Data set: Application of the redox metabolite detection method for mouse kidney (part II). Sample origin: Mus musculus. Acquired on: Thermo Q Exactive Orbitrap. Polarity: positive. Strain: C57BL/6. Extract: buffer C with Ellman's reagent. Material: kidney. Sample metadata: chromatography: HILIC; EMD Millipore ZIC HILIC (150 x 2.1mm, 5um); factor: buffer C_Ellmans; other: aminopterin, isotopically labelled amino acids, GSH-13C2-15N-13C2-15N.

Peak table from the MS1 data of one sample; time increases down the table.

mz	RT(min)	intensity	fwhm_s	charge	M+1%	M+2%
749.282	10.10	1.2e5	11	-	-	-
243.109	10.10	1.1e5	12	-	-	-
144.138	10.10	1.1e5	54	-	-	-
146.045	10.10	1.0e5	24	-	-	-
293.134	10.10	9.8e4	17	-	-	-
506.014	10.10	9.4e4	10	-	-	-
207.159	10.10	9.1e4	28	-	-	-
472.001	10.10	7.2e4	9	-	-	-
212.043	10.14	8.7e5	13	-	-	-
348.213	10.14	6.6e5	17	1	18	-
188.055	10.14	5.6e5	15	-	-	-
345.142	10.14	4.3e5	13	-	-	-
202.107	10.14	4.2e5	15	-	-	-
138.055	10.14	3.8e5	15	-	-	-
142.050	10.14	3.1e5	15	-	-	-
322.066	10.14	3.1e5	13	-	-	-
625.116	10.14	1.8e5	13	-	-	-
320.053	10.14	1.4e5	9	-	-	-
155.107	10.14	1.4e5	74	-	-	-
360.061	10.14	1.4e5	9	-	-	-
168.065	10.14	1.3e5	13	-	-	-
131.053	10.14	1.3e5	22	-	-	-
259.092	10.14	1.3e5	11	-	-	-
236.113	10.14	1.1e5	12	-	-	-
342.213	10.14	9.2e4	13	-	-	-
403.232	10.14	8.0e4	11	-	-	-
347.025	10.17	6.8e5	15	-	-	-
281.149	10.17	6.4e5	17	-	-	-
210.061	10.17	6.2e5	24	-	-	-
298.101	10.17	4.1e5	13	-	-	-
337.040	10.17	3.3e5	15	-	-	-
420.163	10.17	3.3e5	28	-	-	-
277.116	10.17	3.2e5	11	-	-	-
206.079	10.17	2.4e5	13	-	-	-
227.064	10.17	2.4e5	15	-	-	-
405.009	10.17	2.4e5	13	-	-	-
242.078	10.17	1.9e5	11	-	-	-
232.118	10.17	1.6e5	31	-	-	-
125.071	10.17	1.3e5	65	-	-	-
319.161	10.17	1.2e5	11	-	-	-
350.156	10.17	1.2e5	11	-	-	-
538.164	10.17	1.1e5	65	-	-	-
361.208	10.17	1.0e5	9	-	-	-
375.151	10.17	1.0e5	9	-	-	-
320.145	10.17	9.8e4	15	-	-	-
464.374	10.17	8.7e4	45	-	-	-
954.106	10.17	8.5e4	9	-	-	-
314.075	10.17	8.3e4	11	-	-	-
264.040	10.17	8.0e4	9	-	-	-
630.072	10.21	9.3e5	17	1	19	-
298.052	10.21	8.4e5	19	-	-	-
511.097	10.21	5.7e5	13	-	-	-
428.177	10.21	4.6e5	15	1	22	-
288.155	10.21	3.9e5	15	-	-	-
256.094	10.21	3.0e5	37	-	-	-
652.054	10.21	2.5e5	13	-	-	-
112.051	10.21	2.5e5	13	-	-	-
228.071	10.21	2.2e5	19	-	-	-
324.059	10.21	2.1e5	11	-	-	-
184.082	10.21	2.1e5	15	-	-	-
286.176	10.21	2.0e5	13	-	-	-
615.155	10.21	2.0e5	13	-	-	-
333.202	10.21	1.9e5	11	-	-	-
157.134	10.21	1.8e5	118	-	-	-
544.458	10.21	1.7e5	74	-	-	-
288.119	10.21	1.1e5	28	-	-	-
228.018	10.21	8.9e4	11	-	-	-
208.191	10.21	8.2e4	11	-	-	-
312.086	10.21	6.4e4	11	-	-	-
191.066	10.25	8.1e5	15	-	-	-
357.123	10.25	5.1e5	22	1	21	-
305.145	10.25	4.5e5	15	-	-	-
284.197	10.25	2.6e5	81	-	-	-
228.196	10.25	2.6e5	438	-	-	-
516.426	10.25	2.5e5	133	-	-	-
260.053	10.25	2.2e5	13	-	-	-
171.005	10.25	1.9e5	13	-	-	-
248.124	10.25	1.8e5	13	-	-	-
330.202	10.25	1.7e5	15	-	-	-
385.146	10.25	1.4e5	13	-	-	-
286.095	10.25	1.3e5	22	-	-	-
303.112	10.25	1.0e5	11	-	-	-
167.154	10.25	9.8e4	45	-	-	-
333.165	10.25	9.7e4	17	-	-	-
806.570	10.25	8.9e4	65	-	-	-
150.112	10.25	8.7e4	61	-	-	-
281.116	10.25	8.4e4	9	-	-	-
237.196	10.25	8.2e4	54	-	-	-
139.018	10.25	7.9e4	24	-	-	-
214.969	10.25	7.3e4	9	-	-	-
126.103	10.28	7.5e5	26	-	-	-
282.118	10.28	4.1e5	15	-	-	-
450.158	10.28	4.0e5	15	1	24	-
233.027	10.28	3.9e5	22	-	-	-
277.046	10.28	2.7e5	11	-	-	-
357.081	10.28	2.2e5	13	-	-	-
295.150	10.28	1.5e5	13	-	-	-
500.086	10.28	1.4e5	11	-	-	-
274.123	10.28	1.4e5	13	-	-	-
302.098	10.28	1.4e5	13	-	-	-
236.998	10.28	1.3e5	15	-	-	-
506.093	10.28	1.1e5	9	-	-	-
171.100	10.28	1.0e5	58	-	-	-
309.181	10.28	8.7e4	13	-	-	-
602.020	10.28	8.2e4	13	-	-	-
86.060	10.28	8.2e4	22	-	-	-
329.182	10.28	8.0e4	22	-	-	-
304.150	10.28	7.4e4	11	-	-	-
317.146	10.28	7.1e4	13	-	-	-
231.097	10.32	9.0e5	13	1	11	-
175.083	10.32	8.0e5	15	-	-	-
451.240	10.32	4.3e5	13	1	25	-
303.166	10.32	4.2e5	15	-	-	-
255.009	10.32	3.1e5	19	-	-	-
376.172	10.32	2.9e5	13	-	-	-
318.130	10.32	2.7e5	19	-	-	-
180.087	10.32	2.5e5	19	-	-	-
300.166	10.32	2.0e5	17	-	-	-
332.156	10.32	1.8e5	13	-	-	-
276.155	10.32	1.7e5	15	-	-	-
213.048	10.32	1.3e5	9	-	-	-
231.011	10.32	1.3e5	11	-	-	-
170.012	10.32	1.3e5	15	-	-	-
156.987	10.32	1.3e5	17	-	-	-
174.998	10.32	1.3e5	15	-	-	-
367.121	10.32	1.3e5	13	-	-	-
301.150	10.32	1.1e5	13	-	-	-
263.160	10.32	8.5e4	11	-	-	-
370.052	10.32	8.2e4	11	-	-	-
72.081	10.32	7.3e4	19	-	-	-
192.168	10.32	6.4e4	33	-	-	-
300.192	10.35	8.8e5	13	1	14	-
527.159	10.35	4.7e5	19	1	19	-
206.114	10.35	4.5e5	17	-	-	-
365.105	10.35	4.0e5	28	-	-	-
241.118	10.35	2.9e5	13	-	-	-
332.145	10.35	2.7e5	15	-	-	-
358.209	10.35	2.3e5	19	-	-	-
267.134	10.35	2.2e5	17	-	-	-
439.143	10.35	2.1e5	13	-	-	-
217.191	10.35	2.0e5	22	-	-	-
375.224	10.35	1.9e5	17	-	-	-
371.229	10.35	1.9e5	13	-	-	-
324.192	10.35	1.8e5	13	-	-	-
176.165	10.35	1.7e5	22	-	-	-
393.018	10.35	1.6e5	9	-	-	-
253.008	10.35	1.4e5	22	-	-	-
235.038	10.35	1.2e5	17	-	-	-
585.047	10.35	1.2e5	9	-	-	-
289.176	10.35	1.2e5	13	-	-	-
211.200	10.35	1.1e5	13	-	-	-
332.193	10.35	1.0e5	22	-	-	-
269.106	10.35	9.2e4	13	-	-	-
314.134	10.35	8.9e4	9	-	-	-
449.014	10.35	8.7e4	9	-	-	-
226.097	10.35	8.4e4	28	-	-	-
304.114	10.35	7.7e4	11	-	-	-
326.171	10.35	7.4e4	17	-	-	-
206.066	10.35	7.2e4	13	-	-	-
167.107	10.35	6.5e4	13	-	-	-
240.142	10.35	6.2e4	9	-	-	-
321.129	10.39	6.0e5	17	1	12	-
337.160	10.39	5.5e5	13	-	-	-
263.013	10.39	4.6e5	11	-	-	-
697.102	10.39	3.8e5	11	-	-	-
290.084	10.39	3.6e5	11	-	-	-
287.135	10.39	2.9e5	13	-	-	-
275.171	10.39	2.3e5	11	-	-	-
427.032	10.39	1.8e5	13	-	-	-
231.026	10.39	1.6e5	15	-	-	-
387.010	10.39	1.5e5	11	-	-	-
234.077	10.39	1.4e5	19	-	-	-
271.140	10.39	1.3e5	17	-	-	-
274.103	10.39	1.2e5	13	-	-	-
270.069	10.39	1.2e5	9	-	-	-
568.185	10.39	1.2e5	13	-	-	-
532.121	10.39	1.0e5	11	-	-	-
232.043	10.39	9.7e4	15	-	-	-
296.161	10.39	9.2e4	11	-	-	-
388.124	10.39	9.1e4	11	-	-	-
319.161	10.39	8.4e4	13	-	-	-
106.050	10.39	8.3e4	13	-	-	-
130.086	10.39	7.0e4	20	-	-	-
309.165	10.43	4.2e5	13	-	-	-
352.114	10.43	2.7e5	20	-	-	-
233.042	10.43	2.7e5	13	-	-	-
292.114	10.43	2.3e5	15	-	-	-
298.176	10.43	2.1e5	13	-	-	-
437.203	10.43	2.0e5	11	-	-	-
241.048	10.43	1.2e5	15	-	-	-
257.124	10.43	1.2e5	13	-	-	-
310.176	10.43	9.8e4	11	-	-	-
100.076	10.43	7.8e4	26	-	-	-
351.122	10.43	7.0e4	9	-	-	-
512.056	10.46	4.3e5	9	-	-	-
362.156	10.46	3.8e5	17	-	-	-
185.990	10.46	1.9e5	24	-	-	-
414.161	10.46	1.6e5	13	-	-	-
319.186	10.46	1.6e5	13	-	-	-
284.160	10.46	1.5e5	13	-	-	-
